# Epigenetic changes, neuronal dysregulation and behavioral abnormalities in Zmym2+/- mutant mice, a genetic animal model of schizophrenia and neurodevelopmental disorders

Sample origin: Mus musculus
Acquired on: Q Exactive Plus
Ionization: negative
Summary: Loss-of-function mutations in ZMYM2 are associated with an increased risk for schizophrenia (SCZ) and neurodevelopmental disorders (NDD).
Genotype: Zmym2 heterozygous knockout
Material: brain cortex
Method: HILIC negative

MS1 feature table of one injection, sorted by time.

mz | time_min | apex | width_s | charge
88.988 | 7.29 | 2.8e5 | 3 | -
123.992 | 7.29 | 2.2e5 | 3 | 1
94.981 | 7.30 | 1.2e6 | 2 | -
122.976 | 7.31 | 5.1e5 | 2 | 1
96.976 | 7.31 | 2.2e5 | 4 | -
76.970 | 7.32 | 1.1e6 | 1 | -
139.015 | 7.32 | 9.5e5 | 1 | -
73.030 | 7.32 | 3.6e5 | 3 | -
124.999 | 7.32 | 2.1e5 | 7 | -
130.087 | 7.33 | 1.6e5 | 1 | -
139.015 | 7.35 | 9.4e5 | 2 | -
122.976 | 7.35 | 5.2e5 | 2 | -
123.992 | 7.35 | 1.8e5 | 3 | -
76.970 | 7.35 | 1.3e6 | 1 | -
96.976 | 7.35 | 2.3e5 | 9 | -
121.030 | 7.36 | 1.9e5 | 3 | -
122.976 | 7.38 | 5.2e5 | 2 | -
270.935 | 7.38 | 4.9e5 | 71 | -
71.014 | 7.38 | 3.4e5 | 5 | -
76.970 | 7.39 | 1.1e6 | 3 | -
139.015 | 7.39 | 8.7e5 | 2 | -
130.087 | 7.39 | 1.7e5 | 4 | -
78.959 | 7.40 | 4.2e5 | 3 | -
117.019 | 7.40 | 2.5e5 | 2 | -
122.976 | 7.41 | 4.6e5 | 2 | -
117.019 | 7.42 | 2.6e5 | 1 | -
76.970 | 7.42 | 1.2e6 | 1 | -
94.981 | 7.42 | 1.2e6 | 5 | -
122.976 | 7.43 | 5.1e5 | 2 | -
73.030 | 7.43 | 4.0e5 | 7 | -
117.019 | 7.43 | 2.7e5 | 2 | -
96.960 | 7.43 | 2.1e5 | 2 | -
124.999 | 7.43 | 2.0e5 | 1 | -
139.015 | 7.44 | 8.9e5 | 1 | -
99.009 | 7.44 | 1.7e5 | 29 | -
78.959 | 7.44 | 3.6e5 | 8 | -
123.992 | 7.44 | 2.0e5 | 2 | -
330.902 | 7.44 | 1.1e5 | 66 | -
176.047 | 7.45 | 2.1e5 | 78 | -
124.999 | 7.45 | 2.1e5 | 1 | -
130.087 | 7.45 | 1.6e5 | 3 | -
122.033 | 7.46 | 1.2e5 | 3 | -
96.970 | 7.47 | 2.9e5 | 3 | -
130.087 | 7.48 | 1.6e5 | 2 | -
76.970 | 7.48 | 1.2e6 | 10 | -
94.981 | 7.48 | 1.2e6 | 2 | -
96.960 | 7.49 | 1.9e5 | 2 | -
346.056 | 7.49 | 4.0e5 | 6 | 1
123.992 | 7.50 | 1.9e5 | 9 | -
165.020 | 7.50 | 1.4e6 | 6 | 1
73.030 | 7.50 | 3.5e5 | 3 | -
130.087 | 7.50 | 1.5e5 | 2 | -
96.976 | 7.51 | 2.2e5 | 4 | -
139.015 | 7.52 | 8.7e5 | 3 | -
173.958 | 7.52 | 8.9e5 | 64 | -
96.960 | 7.52 | 1.8e5 | 2 | -
135.045 | 7.52 | 1.5e5 | 8 | -
122.976 | 7.53 | 5.0e5 | 3 | -
124.999 | 7.54 | 2.0e5 | 4 | -
117.019 | 7.54 | 2.7e5 | 8 | -
96.976 | 7.54 | 2.2e5 | 3 | -
96.970 | 7.55 | 3.7e5 | 5 | -
130.087 | 7.57 | 1.7e5 | 3 | -
96.960 | 7.57 | 1.7e5 | 3 | -
78.959 | 7.57 | 3.1e5 | 1 | -
96.970 | 7.58 | 3.6e5 | 4 | -
94.981 | 7.59 | 1.2e6 | 6 | -
73.030 | 7.60 | 3.6e5 | 1 | -
118.993 | 7.60 | 1.9e5 | 187 | -
130.087 | 7.60 | 1.6e5 | 3 | -
96.976 | 7.61 | 2.3e5 | 3 | -
96.960 | 7.61 | 1.5e5 | 2 | -
117.019 | 7.62 | 2.3e5 | 23 | -
73.030 | 7.62 | 3.4e5 | 2 | -
78.959 | 7.62 | 3.3e5 | 3 | -
96.970 | 7.63 | 3.9e5 | 2 | -
122.976 | 7.64 | 4.8e5 | 2 | -
73.030 | 7.64 | 3.8e5 | 2 | -
139.015 | 7.65 | 8.3e5 | 6 | -
123.992 | 7.65 | 1.8e5 | 5 | -
305.069 | 7.65 | 4.2e5 | 5 | -
649.103 | 7.65 | 1.4e5 | 6 | 1
78.966 | 7.65 | 1.1e5 | 26 | -
611.147 | 7.66 | 5.1e5 | 6 | 1
272.089 | 7.66 | 1.3e5 | 5 | -
76.970 | 7.66 | 1.3e6 | 3 | -
94.981 | 7.67 | 1.2e6 | 5 | -
305.571 | 7.67 | 1.1e5 | 5 | -
139.015 | 7.69 | 7.7e5 | 4 | -
122.976 | 7.69 | 4.6e5 | 3 | -
73.030 | 7.69 | 3.4e5 | 3 | -
123.991 | 7.69 | 1.7e5 | 2 | -
96.960 | 7.72 | 1.6e5 | 1 | -
123.992 | 7.74 | 1.7e5 | 3 | -
94.981 | 7.75 | 1.2e6 | 4 | -
122.976 | 7.75 | 5.6e5 | 6 | -
96.976 | 7.75 | 2.3e5 | 3 | -
73.030 | 7.76 | 3.6e5 | 2 | -
139.015 | 7.77 | 8.0e5 | 2 | -
123.992 | 7.77 | 1.6e5 | 3 | -
96.960 | 7.77 | 1.4e5 | 4 | -
130.087 | 7.78 | 1.6e5 | 3 | -
124.999 | 7.78 | 1.7e5 | 1 | 1
139.015 | 7.80 | 7.4e5 | 5 | -
124.999 | 7.80 | 1.7e5 | 1 | -
76.970 | 7.80 | 1.2e6 | 7 | -
123.992 | 7.80 | 1.7e5 | 5 | -
96.960 | 7.80 | 1.3e5 | 2 | -
96.976 | 7.81 | 2.1e5 | 3 | -
124.999 | 7.82 | 1.6e5 | 7 | -
94.981 | 7.82 | 1.1e6 | 2 | -
233.925 | 7.84 | 2.0e5 | 40 | -
96.960 | 7.84 | 1.3e5 | 3 | -
94.981 | 7.85 | 1.2e6 | 2 | -
76.970 | 7.85 | 1.3e6 | 3 | -
73.030 | 7.85 | 3.2e5 | 2 | -
173.958 | 7.86 | 9.6e5 | 17 | 1
292.892 | 7.86 | 2.9e5 | 29 | -
232.925 | 7.86 | 1.3e6 | 40 | -
78.959 | 7.86 | 6.4e5 | 2 | -
234.922 | 7.86 | 1.5e5 | 37 | -
122.976 | 7.86 | 5.3e5 | 4 | -
94.981 | 7.87 | 1.1e6 | 1 | -
73.030 | 7.87 | 3.1e5 | 1 | -
130.087 | 7.88 | 1.5e5 | 1 | -
96.976 | 7.89 | 2.2e5 | 5 | -
99.009 | 7.89 | 1.3e5 | 3 | -
146.966 | 7.89 | 1.3e5 | 13 | -
122.976 | 7.89 | 4.7e5 | 2 | -
123.992 | 7.89 | 1.5e5 | 1 | -
156.944 | 7.90 | 4.8e5 | 70 | -
96.960 | 7.90 | 1.2e5 | 2 | -
94.981 | 7.91 | 1.2e6 | 1 | -
155.947 | 7.91 | 7.5e5 | 40 | -
76.970 | 7.91 | 1.1e6 | 3 | -
73.030 | 7.91 | 3.2e5 | 6 | -
122.976 | 7.92 | 5.1e5 | 2 | -
88.988 | 7.93 | 2.7e5 | 1 | -
123.992 | 7.93 | 1.3e5 | 11 | -
121.030 | 7.94 | 2.5e5 | 10 | -
76.970 | 7.94 | 1.1e6 | 3 | -
139.015 | 7.94 | 5.9e5 | 14 | -
122.976 | 7.95 | 5.3e5 | 2 | -
130.087 | 7.95 | 2.0e5 | 3 | -
306.077 | 7.95 | 1.9e5 | 3 | 1
133.014 | 7.97 | 4.1e5 | 7 | 1
272.870 | 7.97 | 1.4e5 | 18 | -
174.041 | 7.98 | 2.1e5 | 6 | -
122.976 | 7.98 | 7.4e5 | 1 | -
424.050 | 7.98 | 1.5e5 | 4 | 1
272.883 | 7.98 | 1.1e5 | 5 | -
88.988 | 8.00 | 1.1e6 | 3 | -
76.970 | 8.00 | 7.4e5 | 1 | -
94.981 | 8.00 | 1.3e6 | 3 | -
291.031 | 8.00 | 2.5e5 | 7 | -
216.929 | 8.01 | 3.3e5 | 8 | -
79.957 | 8.01 | 1.8e5 | 9 | -
130.087 | 8.02 | 1.7e5 | 8 | -
229.012 | 8.02 | 1.3e5 | 7 | -
122.976 | 8.02 | 8.7e5 | 2 | 1
259.023 | 8.02 | 2.7e5 | 8 | -
198.918 | 8.02 | 1.9e5 | 8 | -
237.903 | 8.02 | 1.1e5 | 5 | -
254.914 | 8.03 | 7.2e5 | 6 | -
214.892 | 8.03 | 4.4e5 | 8 | -
156.937 | 8.03 | 4.1e5 | 8 | -
228.921 | 8.03 | 3.0e5 | 5 | -
368.836 | 8.03 | 3.0e5 | 8 | -
98.956 | 8.03 | 2.1e5 | 5 | -
466.813 | 8.03 | 1.4e5 | 8 | -
217.977 | 8.03 | 1.1e5 | 6 | -
222.008 | 8.03 | 1.1e5 | 8 | -
178.885 | 8.03 | 8.7e5 | 6 | -
296.870 | 8.03 | 8.7e5 | 5 | -
172.992 | 8.03 | 8.0e5 | 6 | 1
196.895 | 8.03 | 7.7e5 | 6 | -
314.880 | 8.03 | 6.4e5 | 5 | 1
330.880 | 8.03 | 5.9e5 | 6 | -
374.847 | 8.03 | 4.1e5 | 5 | 1
138.971 | 8.03 | 3.1e5 | 12 | -
80.963 | 8.03 | 3.0e5 | 8 | -
334.880 | 8.03 | 1.8e5 | 5 | -
163.986 | 8.03 | 1.7e5 | 6 | -
210.992 | 8.03 | 1.6e5 | 14 | -
434.814 | 8.03 | 1.6e5 | 5 | -
223.987 | 8.03 | 1.5e5 | 12 | -
160.992 | 8.03 | 1.4e5 | 7 | -
178.940 | 8.03 | 1.6e5 | 5 | -
292.924 | 8.03 | 1.1e5 | 6 | -
166.966 | 8.05 | 1.2e5 | 9 | -
128.035 | 8.05 | 3.2e5 | 2 | -
234.902 | 8.05 | 1.6e5 | 8 | -
328.980 | 8.06 | 1.4e5 | 6 | -
96.976 | 8.06 | 1.2e5 | 4 | -
476.094 | 8.06 | 2.1e5 | 6 | -
350.825 | 8.06 | 1.3e5 | 9 | -
371.110 | 8.06 | 1.3e5 | 5 | -
175.947 | 8.07 | 4.7e5 | 8 | -
359.110 | 8.07 | 2.0e5 | 5 | -
87.009 | 8.07 | 1.2e5 | 16 | -
